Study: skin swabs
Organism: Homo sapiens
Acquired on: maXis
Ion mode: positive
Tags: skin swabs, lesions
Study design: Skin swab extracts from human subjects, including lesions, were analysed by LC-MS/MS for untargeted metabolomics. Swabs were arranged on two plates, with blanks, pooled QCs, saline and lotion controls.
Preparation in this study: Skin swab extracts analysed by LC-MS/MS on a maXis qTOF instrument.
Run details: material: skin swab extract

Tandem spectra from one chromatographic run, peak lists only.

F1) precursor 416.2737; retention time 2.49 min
89.0584/9; 133.0878/20; 177.1093/8; 221.1479/7; 259.1019/4; 353.2148/5; 370.2425/9; 371.2292/100; 372.2390/23; 398.2508/22

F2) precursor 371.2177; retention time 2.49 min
89.0644/20; 130.0601/14; 133.0839/71; 177.1099/100; 221.1379/29; 263.1546/16; 265.1652/19; 283.1694/29; 327.2057/30; 328.2145/13

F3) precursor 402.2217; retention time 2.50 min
103.0391/17; 133.0841/7; 177.1126/13; 221.1389/7; 235.1139/7; 339.2037/8; 367.1981/7; 385.2067/100; 386.2089/8; 387.2148/6

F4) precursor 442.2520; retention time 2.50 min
160.1022/42; 177.1094/38; 204.1240/100; 248.1485/90; 264.1833/33; 292.1768/94; 336.2090/33; 398.2384/80; 414.2651/36; 424.2488/38

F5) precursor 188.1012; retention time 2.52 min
131.0495/100; 132.0481/12; 142.9931/10; 146.1034/14; 163.9171/9; 163.9394/8; 172.0361/15

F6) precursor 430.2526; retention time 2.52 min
132.1044/37; 176.1024/43; 177.1112/65; 251.1543/36; 259.0686/40; 310.1143/37; 339.1965/34; 385.2043/100; 412.2614/60; 415.2361/49

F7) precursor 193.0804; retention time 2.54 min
95.0506/3; 135.0427/25; 151.0389/100; 152.0422/5

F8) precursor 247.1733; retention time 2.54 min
131.0487/7; 188.1066/100; 189.1102/16

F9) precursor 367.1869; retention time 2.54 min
116.0707/3; 130.0993/2; 158.0939/5; 175.1184/100; 176.1226/6

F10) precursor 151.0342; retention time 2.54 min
119.0804/8; 126.9714/7; 132.0068/12; 133.0266/11; 151.0382/100

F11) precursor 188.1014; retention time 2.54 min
103.0550/34; 132.0545/50; 164.9406/40; 166.0260/38; 170.1151/100; 171.0858/30; 171.1361/40; 181.9501/32; 182.1278/34

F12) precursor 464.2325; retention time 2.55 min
166.0867/32; 246.0981/30; 338.1487/25; 367.1970/42; 372.2249/26; 379.2243/30; 416.2570/59; 434.1895/30; 461.3123/100; 462.3069/52
